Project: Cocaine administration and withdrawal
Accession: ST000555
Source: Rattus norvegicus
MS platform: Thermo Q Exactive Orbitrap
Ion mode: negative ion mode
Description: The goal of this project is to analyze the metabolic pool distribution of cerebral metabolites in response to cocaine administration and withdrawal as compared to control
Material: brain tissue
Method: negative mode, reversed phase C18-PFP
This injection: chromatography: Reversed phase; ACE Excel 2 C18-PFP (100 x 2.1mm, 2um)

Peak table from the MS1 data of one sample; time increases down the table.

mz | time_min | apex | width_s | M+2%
365.1 | 1.75 | 8.9e3 | 2 | -
559.0 | 1.75 | 8.5e3 | 2 | -
536.1 | 1.75 | 8.4e3 | 2 | -
696.0 | 1.75 | 7.9e3 | 2 | -
548.0 | 1.75 | 7.2e3 | 2 | -
694.0 | 1.76 | 6.9e3 | 2 | -
706.1 | 1.76 | 5.7e3 | 4 | -
313.1 | 1.76 | 2.1e4 | 2 | -
560.1 | 1.76 | 1.3e4 | 3 | -
257.2 | 1.76 | 1.1e4 | 2 | -
436.2 | 1.76 | 9.9e3 | 2 | -
220.1 | 1.76 | 7.4e3 | 2 | -
718.4 | 1.76 | 7.3e3 | 2 | -
582.4 | 1.76 | 6.1e3 | 3 | -
352.1 | 1.77 | 1.1e4 | 3 | -
200.2 | 1.77 | 1.1e4 | 1 | -
361.2 | 1.77 | 6.2e3 | 4 | -
724.1 | 1.77 | 6.2e3 | 3 | -
600.4 | 1.77 | 6.0e3 | 4 | -
661.7 | 1.78 | 2.8e4 | 2 | -
130.1 | 1.78 | 2.2e4 | 2 | -
190.0 | 1.78 | 1.4e4 | 2 | -
492.9 | 1.78 | 1.3e4 | 2 | -
684.3 | 1.78 | 9.8e3 | 2 | -
593.4 | 1.78 | 9.0e3 | 3 | -
978.2 | 1.78 | 8.6e3 | 2 | -
604.1 | 1.78 | 7.7e3 | 2 | -
899.3 | 1.78 | 6.7e3 | 3 | -
607.2 | 1.79 | 3.2e4 | 2 | -
900.0 | 1.79 | 3.1e4 | 2 | -
609.3 | 1.79 | 2.1e4 | 2 | -
390.2 | 1.79 | 1.2e4 | 3 | 26
623.2 | 1.79 | 1.0e4 | 2 | -
458.3 | 1.79 | 8.4e3 | 2 | -
661.3 | 1.79 | 6.3e3 | 4 | -
922.2 | 1.79 | 6.3e3 | 4 | -
659.0 | 1.79 | 6.3e3 | 3 | -
551.0 | 1.79 | 6.3e3 | 3 | -
366.2 | 1.79 | 7.8e3 | 2 | -
281.1 | 1.80 | 2.6e4 | 2 | -
677.5 | 1.80 | 7.1e3 | 3 | -
153.1 | 1.82 | 2.8e4 | 2 | -
489.1 | 1.82 | 1.1e4 | 2 | -
654.9 | 1.82 | 8.3e3 | 2 | -
187.1 | 1.82 | 7.4e3 | 3 | -
484.0 | 1.82 | 6.8e3 | 3 | -
652.9 | 1.82 | 5.6e3 | 2 | -
474.1 | 1.82 | 1.1e4 | 2 | -
444.1 | 1.82 | 5.9e3 | 4 | -
364.2 | 1.83 | 2.9e4 | 2 | -
240.0 | 1.83 | 1.5e4 | 2 | -
592.9 | 1.83 | 6.8e3 | 2 | -
443.2 | 1.83 | 6.3e3 | 3 | -
341.1 | 1.84 | 3.0e4 | 2 | -
386.1 | 1.84 | 1.4e4 | 2 | -
549.3 | 1.84 | 6.8e3 | 2 | -
270.1 | 1.85 | 1.4e4 | 3 | -
304.1 | 1.85 | 7.0e3 | 2 | -
286.1 | 1.85 | 9.1e3 | 2 | -
374.1 | 1.85 | 8.7e3 | 3 | -
303.2 | 1.85 | 7.0e3 | 3 | -
192.1 | 1.86 | 5.9e3 | 5 | -
356.0 | 1.87 | 1.8e4 | 2 | -
530.3 | 1.87 | 1.2e4 | 4 | -
125.0 | 1.87 | 9.7e3 | 2 | -
711.1 | 1.87 | 7.8e3 | 2 | -
768.1 | 1.87 | 6.9e3 | 4 | -
650.2 | 1.87 | 6.7e3 | 4 | -
488.1 | 1.88 | 2.4e4 | 2 | -
241.0 | 1.88 | 1.8e4 | 2 | -
284.9 | 1.88 | 1.4e4 | 2 | -
520.4 | 1.88 | 8.8e3 | 3 | -
710.2 | 1.88 | 7.3e3 | 3 | -
526.2 | 1.88 | 3.3e4 | 2 | -
331.2 | 1.88 | 3.0e4 | 2 | -
499.2 | 1.88 | 2.4e4 | 2 | 14
414.1 | 1.88 | 2.3e4 | 2 | -
332.3 | 1.88 | 2.2e4 | 2 | 19
253.2 | 1.88 | 2.1e4 | 2 | -
529.3 | 1.88 | 9.6e3 | 3 | -
337.1 | 1.88 | 9.2e3 | 2 | -
197.1 | 1.88 | 8.7e3 | 5 | -
283.2 | 1.88 | 8.4e3 | 3 | -
349.2 | 1.88 | 8.4e3 | 3 | -
307.1 | 1.88 | 6.9e3 | 3 | -
470.3 | 1.88 | 6.7e3 | 4 | -
473.3 | 1.88 | 6.1e3 | 5 | -
420.3 | 1.88 | 6.1e3 | 2 | -
552.1 | 1.88 | 6.1e3 | 5 | -
542.4 | 1.88 | 5.6e3 | 4 | -
345.1 | 1.89 | 3.5e4 | 1 | 8
215.1 | 1.89 | 3.4e4 | 2 | -
218.1 | 1.89 | 2.5e4 | 1 | -
715.3 | 1.89 | 2.4e4 | 2 | 14
308.2 | 1.89 | 2.3e4 | 6 | -
358.2 | 1.89 | 2.3e4 | 2 | -
231.1 | 1.89 | 2.0e4 | 2 | -
540.5 | 1.89 | 1.7e4 | 2 | -
315.2 | 1.89 | 1.5e4 | 2 | -
596.3 | 1.89 | 1.4e4 | 2 | -
